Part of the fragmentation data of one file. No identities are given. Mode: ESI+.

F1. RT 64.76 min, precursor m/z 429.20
[429.2000,999]
